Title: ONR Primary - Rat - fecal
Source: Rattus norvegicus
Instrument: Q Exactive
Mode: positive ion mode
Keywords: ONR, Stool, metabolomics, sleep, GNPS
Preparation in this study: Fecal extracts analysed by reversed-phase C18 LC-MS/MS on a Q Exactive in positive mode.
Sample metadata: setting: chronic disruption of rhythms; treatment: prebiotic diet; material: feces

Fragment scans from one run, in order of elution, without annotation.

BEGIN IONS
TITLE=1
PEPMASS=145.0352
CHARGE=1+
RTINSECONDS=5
62.9295 8
84.9598 52
97.0077 3
102.9703 9
103.9554 2
104.0086 2
121.9662 41
122.0194 100
126.9558 3
END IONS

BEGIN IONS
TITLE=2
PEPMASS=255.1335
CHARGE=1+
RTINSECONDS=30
69.0338 11
70.0655 11
81.0337 12
83.0493 13
101.0600 11
123.0918 37
129.0547 9
138.0551 11
140.0819 11
156.0653 11
195.1131 14
196.0965 27
209.1282 32
255.1321 100
END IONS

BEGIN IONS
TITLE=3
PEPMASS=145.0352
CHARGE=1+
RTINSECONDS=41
72.0810 11
84.9599 48
85.9633 3
97.0077 9
102.9703 8
103.9559 3
112.1120 2
121.9662 22
122.0193 100
126.0914 2
126.9557 3
128.0195 2
END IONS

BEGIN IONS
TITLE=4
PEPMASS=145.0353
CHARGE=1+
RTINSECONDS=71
62.9296 3
72.0811 5
84.9598 50
97.0075 8
102.9705 9
121.9662 21
122.0193 100
145.0358 2
END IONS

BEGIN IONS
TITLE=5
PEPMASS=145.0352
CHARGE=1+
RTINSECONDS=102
62.9295 3
72.0811 2
84.9599 62
97.0076 7
102.9702 8
104.0089 2
120.9811 3
121.9661 20
122.0192 100
END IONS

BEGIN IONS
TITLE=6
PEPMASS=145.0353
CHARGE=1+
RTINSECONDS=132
62.9295 6
72.0811 5
78.9974 2
84.9599 54
97.0076 6
102.9706 9
117.0699 2
121.9661 32
122.0193 100
END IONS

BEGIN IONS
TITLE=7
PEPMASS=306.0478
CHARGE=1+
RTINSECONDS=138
55.9317 5
87.8755 5
154.9472 6
164.0705 7
182.1180 9
258.0444 11
291.0239 12
306.0471 100
END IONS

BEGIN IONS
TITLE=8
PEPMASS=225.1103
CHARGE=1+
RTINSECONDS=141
57.9948 5
91.0548 5
91.9122 5
165.0547 10
207.1020 6
225.1108 100
END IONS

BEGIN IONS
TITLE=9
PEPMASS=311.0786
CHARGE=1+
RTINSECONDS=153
52.0163 2
81.0701 3
91.9113 8
92.0351 3
111.9777 3
277.7927 3
311.0789 100
END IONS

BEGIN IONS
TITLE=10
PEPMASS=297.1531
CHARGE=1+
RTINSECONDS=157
84.9598 7
158.9278 6
176.9384 6
190.1789 5
194.1152 90
204.9339 9
214.9179 6
232.9280 67
237.1213 92
238.1234 8
250.9396 37
251.1787 8
279.2111 8
297.1537 100
END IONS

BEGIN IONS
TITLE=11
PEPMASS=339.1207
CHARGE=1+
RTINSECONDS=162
64.9866 3
110.0602 4
111.0439 4
170.0814 5
225.1201 6
339.1190 100
END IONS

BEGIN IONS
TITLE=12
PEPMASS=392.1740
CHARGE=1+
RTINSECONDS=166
86.0966 10
90.0093 6
100.8811 5
149.0237 7
205.8940 5
211.1488 25
229.1586 49
238.2850 5
247.1694 100
251.0641 5
257.1540 10
275.1623 10
293.1743 29
392.1701 9
END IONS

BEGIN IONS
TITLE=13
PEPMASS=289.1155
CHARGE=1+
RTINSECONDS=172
86.0313 9
90.9768 100
121.1012 13
220.9345 20
END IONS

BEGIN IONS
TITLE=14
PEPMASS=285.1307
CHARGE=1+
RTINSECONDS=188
84.0806 12
93.0701 8
95.0856 6
107.0857 13
119.0855 11
133.1012 6
145.1022 9
169.1025 7
185.1333 10
197.1329 7
239.1803 12
267.1776 8
267.2119 8
285.1302 100
END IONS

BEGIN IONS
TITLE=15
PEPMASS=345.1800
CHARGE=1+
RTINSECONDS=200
105.0697 4
121.1016 7
135.9982 5
178.0841 6
190.0841 32
202.0838 6
281.0694 11
327.1672 100
327.2316 6
328.1704 10
345.1775 90
END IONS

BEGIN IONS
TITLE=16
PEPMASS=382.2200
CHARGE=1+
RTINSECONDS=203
126.0916 2
180.1021 100
181.1053 8
226.0444 11
305.1846 3
END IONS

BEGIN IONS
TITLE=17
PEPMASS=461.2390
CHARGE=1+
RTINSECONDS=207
99.0805 3
109.1013 4
126.0913 6
129.8562 2
157.0615 13
166.0865 4
168.1020 10
171.0451 3
180.1021 100
181.1038 3
256.7680 3
293.1881 3
336.1547 3
461.2443 5
END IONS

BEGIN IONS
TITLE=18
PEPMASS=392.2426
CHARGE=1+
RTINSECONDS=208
86.0965 25
100.0392 31
119.0855 29
145.1010 33
171.1169 27
251.1794 100
253.1949 31
286.2164 27
297.1849 28
310.2163 78
314.2118 34
328.2274 74
356.2228 58
374.2345 56
END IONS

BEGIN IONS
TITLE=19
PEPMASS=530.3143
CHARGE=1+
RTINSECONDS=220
63.9661 5
76.9924 6
109.1009 6
124.0428 100
206.0849 31
253.1614 9
293.2249 9
335.2356 28
353.2480 16
481.9953 8
END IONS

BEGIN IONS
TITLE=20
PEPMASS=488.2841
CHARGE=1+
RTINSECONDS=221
110.0714 6
178.0976 27
184.1081 8
196.1081 100
197.1115 2
345.1437 7
447.2723 8
END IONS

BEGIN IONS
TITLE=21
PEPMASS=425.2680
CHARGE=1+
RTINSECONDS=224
81.0704 14
93.0696 11
95.0858 31
105.0700 38
107.0857 12
113.0963 15
119.0856 12
125.0960 14
157.1011 13
211.1484 10
329.9600 11
361.2518 15
379.2646 69
425.2641 100
END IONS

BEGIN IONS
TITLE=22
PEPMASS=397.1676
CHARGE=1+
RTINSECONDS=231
107.0858 6
147.0806 12
161.0962 15
166.0863 5
175.1117 5
241.1957 6
251.1794 5
254.1664 18
269.1902 98
270.1945 10
272.1280 50
315.1957 100
316.1984 18
397.1643 17
END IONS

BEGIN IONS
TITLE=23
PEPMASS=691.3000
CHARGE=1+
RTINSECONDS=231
50.9174 5
91.9800 5
169.1366 5
180.1019 100
291.1693 20
301.1546 13
305.1861 6
399.1197 6
407.8315 6
470.2640 12
547.6259 6
570.0627 6
END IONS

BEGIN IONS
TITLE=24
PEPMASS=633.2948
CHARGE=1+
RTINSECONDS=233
98.0288 4
140.0677 6
224.0602 4
321.8846 5
383.1279 100
384.1317 7
401.1389 43
402.1351 5
451.4473 5
508.2134 38
633.3026 11
END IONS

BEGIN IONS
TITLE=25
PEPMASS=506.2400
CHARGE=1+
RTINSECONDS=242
84.9598 7
171.0921 46
180.1023 15
187.2232 4
203.0807 5
309.1587 6
383.1942 4
401.2003 14
419.2106 4
434.2448 4
465.2154 32
483.2267 100
484.2276 13
506.2416 4
END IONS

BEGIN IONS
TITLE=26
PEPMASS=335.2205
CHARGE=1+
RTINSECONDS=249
81.0702 39
95.0856 45
107.0855 48
121.1014 51
145.1017 40
159.1170 49
166.0687 54
171.1170 39
210.1130 41
253.1960 68
271.2057 100
289.2156 70
299.2002 50
317.2124 60
END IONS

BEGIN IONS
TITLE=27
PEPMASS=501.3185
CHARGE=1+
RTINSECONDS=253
58.0200 4
133.1015 5
312.3321 5
345.1443 22
483.3152 9
494.0723 7
501.3151 100
END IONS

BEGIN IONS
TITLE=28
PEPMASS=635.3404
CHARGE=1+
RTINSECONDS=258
140.0680 3
148.0735 20
184.0738 2
202.0841 52
203.0875 3
204.0637 15
206.0791 21
263.1834 2
327.1684 20
331.1630 100
332.1663 17
517.0527 2
581.5654 2
623.0731 2
END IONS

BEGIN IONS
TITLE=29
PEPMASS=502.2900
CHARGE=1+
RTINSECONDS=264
121.1019 3
398.7332 4
502.2961 100
END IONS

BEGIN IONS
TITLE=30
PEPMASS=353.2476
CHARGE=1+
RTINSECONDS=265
95.0855 12
107.0858 11
143.0857 8
145.1016 13
157.1014 26
159.1168 19
169.1019 9
183.1170 12
197.1326 12
211.1482 16
225.1637 9
317.2260 9
335.2373 30
353.2501 100
END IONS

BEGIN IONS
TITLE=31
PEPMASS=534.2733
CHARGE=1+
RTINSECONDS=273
252.0814 5
362.2358 6
411.2198 16
422.7999 5
429.2328 31
447.2426 85
448.2418 9
465.2530 100
466.2544 6
483.2629 8
493.2476 19
511.2594 64
END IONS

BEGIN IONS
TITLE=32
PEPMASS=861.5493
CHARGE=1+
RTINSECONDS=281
130.8989 2
431.2768 14
450.0961 2
453.2592 100
454.2628 14
516.5821 3
530.0364 2
572.5265 3
606.5320 2
849.0892 3
END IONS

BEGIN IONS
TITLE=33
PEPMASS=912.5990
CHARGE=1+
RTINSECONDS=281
431.2771 80
432.2813 9
502.2944 3
503.3028 3
504.3120 100
505.3180 12
END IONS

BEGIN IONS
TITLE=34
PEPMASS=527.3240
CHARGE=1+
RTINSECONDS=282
75.0267 10
108.0806 4
150.0916 5
159.1170 3
217.1345 5
328.2013 8
342.2184 100
343.2216 9
384.2288 23
388.2235 13
402.2393 24
463.2370 11
467.3035 5
527.3282 42
END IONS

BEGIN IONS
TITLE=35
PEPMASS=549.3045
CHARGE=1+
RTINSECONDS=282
131.8685 6
134.0977 6
140.0688 30
175.0750 6
369.1528 6
424.2226 10
445.2069 11
509.2216 12
549.2995 100
END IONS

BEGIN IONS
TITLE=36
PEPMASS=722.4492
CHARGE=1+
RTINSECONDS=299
91.9128 4
106.0006 3
166.0869 2
168.1020 13
180.1021 100
181.1050 3
287.1761 3
305.1868 21
340.9883 2
430.2705 28
431.2740 5
END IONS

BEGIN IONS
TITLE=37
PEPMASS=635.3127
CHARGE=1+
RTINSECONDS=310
164.0470 3
180.1025 7
224.0599 20
242.0704 6
254.0695 5
331.1352 19
343.1416 9
349.1439 100
350.1470 8
361.1439 3
367.1548 29
385.1428 6
456.2190 9
510.2296 12
END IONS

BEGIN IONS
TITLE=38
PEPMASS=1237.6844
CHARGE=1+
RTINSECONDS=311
105.0349 4
148.0734 9
202.0840 73
212.0660 20
224.0657 90
225.0692 6
260.2913 5
315.1678 100
327.1672 21
337.1502 54
349.1548 6
359.7461 5
504.1259 5
619.3437 7
END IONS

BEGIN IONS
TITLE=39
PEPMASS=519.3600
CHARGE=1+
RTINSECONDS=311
173.0077 2
213.1632 3
226.8563 4
309.3863 3
353.9365 3
365.1325 3
501.3532 10
519.3666 100
END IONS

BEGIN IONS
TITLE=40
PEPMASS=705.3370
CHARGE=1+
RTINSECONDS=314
61.9498 3
66.9104 3
375.1546 100
376.1588 17
393.1660 13
430.1083 3
END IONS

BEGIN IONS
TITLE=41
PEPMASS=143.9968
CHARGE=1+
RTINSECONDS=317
56.9654 10
60.9582 8
62.9296 16
70.0130 17
79.0182 77
84.9599 95
88.0233 27
97.0080 8
102.9704 15
103.9559 13
120.0238 18
120.9806 5
121.9663 100
122.0194 52
END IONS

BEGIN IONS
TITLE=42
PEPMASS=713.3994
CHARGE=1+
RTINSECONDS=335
57.9380 3
379.1857 100
380.1896 17
397.1969 17
517.7410 5
END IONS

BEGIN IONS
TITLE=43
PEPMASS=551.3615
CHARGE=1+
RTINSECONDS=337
55.0467 5
123.1576 6
136.1122 29
180.1020 100
187.9980 7
210.0897 7
245.9996 6
259.1791 15
437.8695 8
END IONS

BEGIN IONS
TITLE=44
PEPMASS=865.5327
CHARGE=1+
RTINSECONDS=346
80.9480 100
437.2638 18
473.2408 40
474.2444 6
END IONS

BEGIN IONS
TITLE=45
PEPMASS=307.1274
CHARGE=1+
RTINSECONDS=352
104.0041 3
121.0649 3
159.0394 54
307.1280 100
END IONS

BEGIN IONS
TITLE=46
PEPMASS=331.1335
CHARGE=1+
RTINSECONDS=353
57.0346 5
71.0984 6
75.9590 6
84.9873 7
203.1052 10
267.1753 10
270.9314 7
331.1330 100
END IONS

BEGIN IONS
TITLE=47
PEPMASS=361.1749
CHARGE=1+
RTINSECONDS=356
69.9404 3
83.0770 3
137.0598 7
321.1821 26
343.1626 13
361.1755 100
END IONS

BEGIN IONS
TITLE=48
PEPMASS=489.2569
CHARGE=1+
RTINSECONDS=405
80.9482 5
82.9451 7
90.9768 29
91.9133 4
171.1020 4
421.2692 100
422.2745 8
489.2574 14
END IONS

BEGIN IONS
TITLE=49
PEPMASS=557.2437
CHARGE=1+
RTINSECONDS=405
90.9767 56
138.9848 5
164.0707 6
284.2084 6
353.4359 6
361.4476 7
421.2700 100
422.2729 8
489.2567 27
514.5162 6
END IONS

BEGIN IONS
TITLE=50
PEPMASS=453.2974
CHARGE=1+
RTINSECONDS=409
128.9936 4
230.9465 4
291.7678 4
305.0787 4
353.2450 20
354.2531 4
453.2963 100
END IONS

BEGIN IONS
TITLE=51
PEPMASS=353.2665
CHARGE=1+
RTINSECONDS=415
80.9484 11
90.9773 7
95.0866 3
131.0513 3
153.1245 3
157.9597 3
158.9650 4
170.0728 3
213.8098 3
215.0346 3
230.1403 5
286.1495 3
350.7295 3
353.2666 100
END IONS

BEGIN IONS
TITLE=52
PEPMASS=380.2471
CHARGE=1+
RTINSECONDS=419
80.9479 4
95.8990 3
99.8797 3
189.0056 5
321.2102 51
339.1826 5
339.2212 100
340.2235 13
357.2323 58
358.2382 4
END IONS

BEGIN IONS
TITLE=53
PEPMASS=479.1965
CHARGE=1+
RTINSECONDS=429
343.2224 100
344.2266 10
437.3037 16
438.3072 6
END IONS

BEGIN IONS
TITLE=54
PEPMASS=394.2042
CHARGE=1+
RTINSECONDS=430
50.0021 3
89.9516 4
91.9134 5
137.1340 4
186.8818 4
225.8584 4
285.0768 5
326.3461 4
349.9962 4
351.1623 15
353.1768 36
371.1888 100
372.1922 5
END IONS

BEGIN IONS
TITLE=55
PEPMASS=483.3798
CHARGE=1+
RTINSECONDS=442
64.9780 7
72.0095 2
90.9766 2
193.1202 15
260.0879 2
313.2519 11
331.2604 15
416.7069 2
483.3843 100
END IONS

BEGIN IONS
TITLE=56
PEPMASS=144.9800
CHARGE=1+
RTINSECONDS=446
62.9295 18
103.9557 13
121.9662 100
144.9819 4
END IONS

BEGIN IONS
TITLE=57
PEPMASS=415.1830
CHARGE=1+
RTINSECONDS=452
64.9780 11
90.9774 11
347.1965 100
348.2007 15
374.2351 3
415.1887 3
END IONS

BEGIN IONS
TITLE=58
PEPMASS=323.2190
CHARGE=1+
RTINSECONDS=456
249.1808 6
300.0628 25
301.0604 6
323.2202 100
END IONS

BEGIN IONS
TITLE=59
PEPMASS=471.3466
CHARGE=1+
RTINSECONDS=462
123.0418 4
179.1044 100
180.1080 4
326.2574 3
330.2178 2
353.2820 10
354.2896 27
383.2920 5
397.3089 4
399.2876 4
453.3340 33
454.3392 12
471.3441 76
END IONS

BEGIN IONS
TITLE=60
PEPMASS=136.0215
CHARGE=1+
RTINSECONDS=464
52.0003 2
53.9980 2
70.9419 4
107.0494 3
107.0857 6
111.9682 4
123.0678 3
124.0491 3
136.0217 100
END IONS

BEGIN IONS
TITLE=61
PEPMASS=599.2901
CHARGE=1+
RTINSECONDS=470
64.9779 14
90.9767 35
112.9194 7
200.9515 9
463.3173 100
464.3208 10
593.6663 9
END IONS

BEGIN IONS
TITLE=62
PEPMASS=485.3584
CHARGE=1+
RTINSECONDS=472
56.9091 2
61.0145 3
64.9781 2
87.9775 3
246.8945 3
321.2769 15
322.2823 4
408.6995 3
440.0410 4
485.3589 100
END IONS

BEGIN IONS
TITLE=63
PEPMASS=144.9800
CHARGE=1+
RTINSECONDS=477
62.9295 18
103.9556 12
121.9662 100
144.9822 5
END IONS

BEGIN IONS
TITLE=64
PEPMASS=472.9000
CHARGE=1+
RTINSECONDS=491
64.9779 100
89.0776 4
90.9769 5
141.0733 15
200.9522 86
END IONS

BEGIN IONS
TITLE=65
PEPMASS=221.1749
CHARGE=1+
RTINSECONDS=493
58.0656 6
72.9374 8
81.0187 13
110.1482 5
113.9638 9
138.9593 30
156.9696 100
178.1224 8
END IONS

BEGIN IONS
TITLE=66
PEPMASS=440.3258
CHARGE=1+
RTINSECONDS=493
90.9769 13
122.9424 3
156.1087 3
158.0339 13
158.9639 3
163.1497 3
166.9199 3
223.8088 3
265.1915 3
305.2827 4
410.2940 3
440.3266 100
END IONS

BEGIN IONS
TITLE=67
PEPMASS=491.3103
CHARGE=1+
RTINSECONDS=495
52.0573 3
58.0778 3
64.9780 4
82.9451 6
90.9767 16
239.1720 4
341.2432 18
447.7231 4
491.3106 100
END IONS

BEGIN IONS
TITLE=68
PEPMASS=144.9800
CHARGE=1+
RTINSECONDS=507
62.9295 18
103.9556 13
121.9662 100
144.9823 5
END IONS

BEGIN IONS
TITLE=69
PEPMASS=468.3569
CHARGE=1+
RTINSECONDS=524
74.9151 3
91.9136 4
184.8900 5
186.0649 16
221.9780 4
305.2816 15
468.3571 100
END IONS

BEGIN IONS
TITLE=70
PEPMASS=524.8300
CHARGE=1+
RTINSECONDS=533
50.0565 4
59.0606 5
116.0583 5
184.8893 100
252.8757 64
320.8646 27
470.1416 5
483.0899 6
END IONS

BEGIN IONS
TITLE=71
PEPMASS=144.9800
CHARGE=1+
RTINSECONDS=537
62.9295 18
100.1123 2
103.9556 12
121.9662 100
144.9823 6
END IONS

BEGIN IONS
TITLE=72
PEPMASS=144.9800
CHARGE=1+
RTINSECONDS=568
62.9295 20
103.9556 12
121.9662 100
144.9823 5
END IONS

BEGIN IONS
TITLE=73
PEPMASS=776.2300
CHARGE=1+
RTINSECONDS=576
73.0471 46
91.0574 100
149.0452 17
167.0556 30
223.0639 38
225.0432 30
281.0509 10
285.0094 54
299.0616 83
355.0704 81
356.0711 12
359.0286 47
371.1022 21
429.0851 13
END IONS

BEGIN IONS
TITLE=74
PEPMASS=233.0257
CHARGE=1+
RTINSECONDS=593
59.0385 6
87.9773 50
91.9128 10
104.0083 100
127.9967 7
147.0143 31
174.1294 9
END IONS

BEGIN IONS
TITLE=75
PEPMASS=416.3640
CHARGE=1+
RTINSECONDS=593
136.9573 6
150.0683 11
151.0755 100
152.0807 7
191.1071 31
213.0119 6
416.3652 51
END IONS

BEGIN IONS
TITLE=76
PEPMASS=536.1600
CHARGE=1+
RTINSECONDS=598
73.0471 15
91.0576 22
149.0448 18
167.0557 38
195.9706 16
225.0436 6
239.0955 7
263.9589 11
281.0507 17
283.0300 6
299.0614 100
300.0615 11
344.9771 14
415.0374 9
END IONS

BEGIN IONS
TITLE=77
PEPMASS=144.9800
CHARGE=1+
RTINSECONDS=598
62.9295 19
103.9556 11
121.9662 100
144.9822 6
END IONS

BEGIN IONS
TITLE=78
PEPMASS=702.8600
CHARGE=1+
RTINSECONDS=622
51.9168 3
52.9394 3
61.9088 3
90.9767 62
91.9129 4
132.1638 4
158.9642 60
174.7915 4
226.9516 100
338.8305 4
362.9280 6
403.0912 4
END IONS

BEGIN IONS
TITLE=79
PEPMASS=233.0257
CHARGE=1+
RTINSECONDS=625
87.9772 77
104.0084 100
105.0035 7
112.0688 6
147.0140 36
174.1280 11
END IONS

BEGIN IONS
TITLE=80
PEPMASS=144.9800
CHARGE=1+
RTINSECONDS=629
62.9295 16
103.9556 12
121.9662 100
144.9822 5
END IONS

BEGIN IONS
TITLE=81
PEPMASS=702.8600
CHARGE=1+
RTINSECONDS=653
60.0486 4
90.9768 70
100.8936 4
158.9644 53
226.9518 100
362.9264 11
385.0690 6
END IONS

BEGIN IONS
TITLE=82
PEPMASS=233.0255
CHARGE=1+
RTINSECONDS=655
87.9771 49
104.0081 100
105.0037 12
147.0146 12
END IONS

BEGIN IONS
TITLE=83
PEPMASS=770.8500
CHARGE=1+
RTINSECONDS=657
90.9768 58
123.8438 8
158.9644 57
186.8982 7
193.1105 7
226.9516 100
315.7220 7
530.1428 7
END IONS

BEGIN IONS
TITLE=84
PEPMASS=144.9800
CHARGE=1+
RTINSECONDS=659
62.9295 17
103.9556 11
121.9662 100
144.9822 5
END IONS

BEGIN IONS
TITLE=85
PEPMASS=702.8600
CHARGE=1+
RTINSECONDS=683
56.0359 3
90.9767 51
158.9642 54
214.1539 4
226.9519 100
362.7694 4
362.9278 5
653.3351 5
END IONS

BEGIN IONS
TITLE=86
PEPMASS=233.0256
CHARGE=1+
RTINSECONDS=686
58.0247 5
66.0988 5
69.9342 5
87.9770 50
88.8673 6
104.0086 100
105.0040 11
147.0145 12
END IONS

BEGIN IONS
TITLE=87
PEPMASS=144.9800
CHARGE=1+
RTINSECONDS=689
62.9295 18
103.9556 12
121.9663 100
144.9823 6
END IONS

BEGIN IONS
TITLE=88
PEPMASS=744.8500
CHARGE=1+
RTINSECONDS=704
64.9778 61
90.9770 4
200.9523 100
336.9278 16
541.0125 5
END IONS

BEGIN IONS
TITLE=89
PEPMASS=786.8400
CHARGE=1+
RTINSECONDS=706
64.9778 34
90.9770 12
158.9654 14
171.9809 3
174.9533 100
200.9523 44
226.9520 7
242.9416 13
310.9284 40
378.9159 23
435.9565 3
453.3101 3
470.7427 3
END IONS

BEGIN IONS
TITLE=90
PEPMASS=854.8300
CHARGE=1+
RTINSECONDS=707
64.9777 45
90.9771 29
91.9129 10
137.9340 5
158.9651 23
174.9531 100
200.9525 69
226.9530 11
242.9414 23
310.9271 36
378.9180 23
446.9027 7
537.0018 7
629.3251 6
END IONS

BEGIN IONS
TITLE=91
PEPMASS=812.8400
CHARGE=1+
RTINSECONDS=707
64.9779 51
90.9769 7
158.9645 8
200.9526 100
226.9521 6
336.9267 24
404.9155 6
END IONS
